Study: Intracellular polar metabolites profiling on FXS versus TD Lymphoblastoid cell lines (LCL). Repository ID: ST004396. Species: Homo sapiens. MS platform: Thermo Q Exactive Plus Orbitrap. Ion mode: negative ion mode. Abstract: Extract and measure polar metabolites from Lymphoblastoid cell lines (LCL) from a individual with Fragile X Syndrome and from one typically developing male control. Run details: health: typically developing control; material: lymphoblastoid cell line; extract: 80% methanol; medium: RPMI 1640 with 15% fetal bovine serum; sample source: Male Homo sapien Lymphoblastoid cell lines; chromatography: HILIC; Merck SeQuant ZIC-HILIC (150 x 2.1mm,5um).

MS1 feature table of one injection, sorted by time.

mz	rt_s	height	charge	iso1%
197.082	386	4.3e4	-	-
194.905	388	7.9e4	-	-
117.045	388	4.7e4	-	-
174.977	389	1.4e5	-	-
201.089	389	4.6e4	-	-
187.097	392	2.5e5	-	-
240.871	392	4.3e4	-	-
103.998	394	2.0e5	-	-
232.084	394	6.7e4	-	-
152.001	395	2.0e5	-	-
376.119	395	1.3e5	-	-
117.020	395	1.1e5	-	-
139.006	395	8.5e4	-	-
154.946	395	7.2e4	-	-
154.061	395	5.6e4	-	-
159.102	395	5.6e4	-	-
170.046	395	4.9e4	-	-
169.097	396	2.3e5	-	-
251.101	396	1.5e5	-	-
172.046	396	1.3e5	-	-
192.087	396	1.1e5	-	-
133.991	396	1.1e5	-	-
137.096	396	4.7e4	-	-
252.032	396	4.6e4	-	-
170.081	396	4.4e4	-	-
172.957	398	3.6e5	-	-
76.969	398	2.2e5	-	-
95.979	398	1.4e5	-	-
132.029	398	1.3e5	-	-
204.088	398	1.1e5	-	-
96.976	398	9.7e4	-	-
135.030	398	9.5e4	-	-
113.060	398	8.5e4	-	-
212.038	398	7.3e4	-	-
213.077	398	6.5e4	-	-
269.099	398	6.2e4	-	-
149.035	398	5.6e4	-	-
265.148	398	5.3e4	1	15
138.019	398	5.2e4	-	-
219.088	398	4.3e4	-	-
191.019	398	4.3e4	-	-
187.073	398	4.2e4	-	-
140.071	399	9.0e4	-	-
154.047	399	7.1e4	-	-
260.013	399	5.9e4	-	-
210.043	399	5.0e4	-	-
136.990	399	4.8e4	-	-
300.040	399	4.6e4	-	-
149.045	401	3.4e5	-	-
105.018	401	1.5e5	-	-
115.052	401	8.3e4	-	-
122.032	401	7.4e4	-	-
127.039	401	4.2e4	-	-
201.077	402	1.6e5	-	-
146.965	402	9.3e4	-	-
114.067	402	6.5e4	-	-
156.066	402	4.9e4	-	-
266.125	402	4.2e4	-	-
391.155	402	4.6e4	-	-
200.023	404	4.5e5	-	-
212.023	404	1.3e5	-	-
135.066	404	8.2e4	-	-
137.046	404	7.5e4	-	-
84.019	404	6.5e4	-	-
94.040	404	6.5e4	-	-
141.055	404	4.5e4	-	-
265.044	404	4.3e4	-	-
202.048	405	2.4e5	-	-
242.041	405	9.1e4	-	-
76.987	405	8.6e4	-	-
168.077	405	8.1e4	-	-
217.108	405	6.0e4	-	-
383.123	405	5.9e4	1	16
170.987	406	5.3e4	-	-
137.023	408	4.2e4	-	-
146.060	409	6.1e4	-	-
108.055	411	1.6e5	-	-
117.020	411	1.5e5	-	-
171.995	411	9.4e4	-	-
169.051	411	8.2e4	-	-
158.035	411	7.7e4	-	-
141.029	411	7.0e4	-	-
155.035	411	6.6e4	-	-
172.070	411	6.5e4	-	-
218.068	411	6.5e4	-	-
149.035	411	6.3e4	-	-
122.071	411	6.2e4	-	-
168.041	411	6.1e4	-	-
122.966	411	5.5e4	-	-
189.041	411	5.2e4	-	-
139.014	411	5.0e4	-	-
172.051	411	5.0e4	-	-
156.110	411	4.9e4	-	-
170.046	411	4.6e4	-	-
137.071	411	4.5e4	-	-
96.959	412	1.1e5	-	-
183.138	412	4.3e4	-	-
114.018	414	2.3e5	-	-
136.862	414	7.2e4	-	-
109.003	414	7.0e4	-	-
187.073	414	6.2e4	-	-
127.014	414	6.2e4	-	-
84.027	414	5.5e4	-	-
126.030	414	5.4e4	-	-
111.044	414	5.3e4	-	-
126.055	414	4.7e4	-	-
101.034	414	4.6e4	-	-
220.084	414	4.6e4	-	-
174.041	414	4.4e4	-	-
215.068	414	4.2e4	-	-
138.066	415	2.4e5	-	-
90.970	415	1.8e5	-	-
76.003	415	1.2e5	-	-
255.974	415	5.3e4	-	-
207.088	415	4.4e4	-	-
192.978	416	7.8e4	-	-
228.932	416	7.7e4	-	-
140.965	416	7.1e4	-	-
180.957	416	6.8e4	-	-
156.942	416	4.3e4	-	-
111.019	418	4.4e5	-	-
120.065	419	7.7e4	-	-
146.024	419	5.0e4	-	-
144.974	419	4.4e4	-	-
80.010	421	9.2e4	-	-
83.012	421	5.9e4	-	-
71.012	422	2.4e5	-	-
201.089	422	4.5e4	-	-
256.003	425	1.6e5	1	6
135.023	425	8.9e4	-	-
138.019	425	4.3e4	-	-
132.867	427	4.1e5	-	-
113.023	427	2.4e5	-	-
242.052	427	1.7e5	-	-
366.109	427	1.5e5	-	-
143.034	427	8.6e4	-	-
172.105	427	4.9e4	-	-
132.029	427	4.8e4	-	-
155.070	427	4.6e4	-	-
315.094	428	3.5e5	1	11
322.083	428	2.4e5	-	-
74.992	428	1.5e5	-	-
123.901	428	1.2e5	-	-
153.016	428	6.3e4	-	-
403.556	428	5.6e4	2	33
179.055	429	3.5e5	-	-
76.003	429	9.7e4	-	-
125.023	429	7.9e4	-	-
362.103	429	6.5e4	-	-
135.024	431	9.2e4	-	-
173.092	431	8.3e4	-	-
117.020	431	8.0e4	-	-
158.035	431	7.2e4	-	-
135.019	431	6.9e4	-	-
243.062	431	6.5e4	-	-
220.007	431	6.3e4	-	-
157.011	431	4.3e4	-	-
98.965	432	3.3e5	-	-
293.049	432	7.7e4	1	8
257.819	433	1.3e5	-	-
255.822	433	1.1e5	-	-
258.982	434	1.2e5	-	-
192.988	434	1.2e5	-	-
201.801	434	1.0e5	-	-
199.097	434	4.7e4	-	-
303.058	434	6.2e4	1	7
105.045	435	4.5e5	-	-
147.067	435	4.4e5	-	-
110.035	435	4.1e5	-	-
82.040	435	3.4e5	-	-
138.066	435	2.5e5	-	-
228.089	435	1.4e5	1	4
173.828	435	1.3e5	-	-
279.053	435	1.3e5	1	7
147.030	435	1.2e5	-	-
203.093	435	1.2e5	-	-
156.056	435	1.1e5	-	-
155.035	435	9.6e4	-	-
142.040	435	9.1e4	-	-
237.089	435	9.0e4	-	-
226.073	435	8.5e4	-	-
123.030	435	7.4e4	-	-
182.046	435	6.9e4	-	-
223.074	435	6.8e4	-	-
258.100	435	5.4e4	-	-
108.044	435	5.2e4	-	-
119.034	435	4.9e4	-	-
187.081	435	4.7e4	-	-
222.078	435	4.5e4	-	-
259.095	435	4.2e4	-	-
260.980	437	1.2e5	-	-
298.887	437	7.3e4	-	-
229.072	437	7.0e4	-	-
295.887	437	5.8e4	-	-
296.885	437	5.0e4	-	-
94.992	437	5.0e4	-	-
292.888	437	5.0e4	-	-
153.868	437	4.8e4	-	-
224.979	437	4.4e4	-	-
294.886	437	4.8e4	-	-
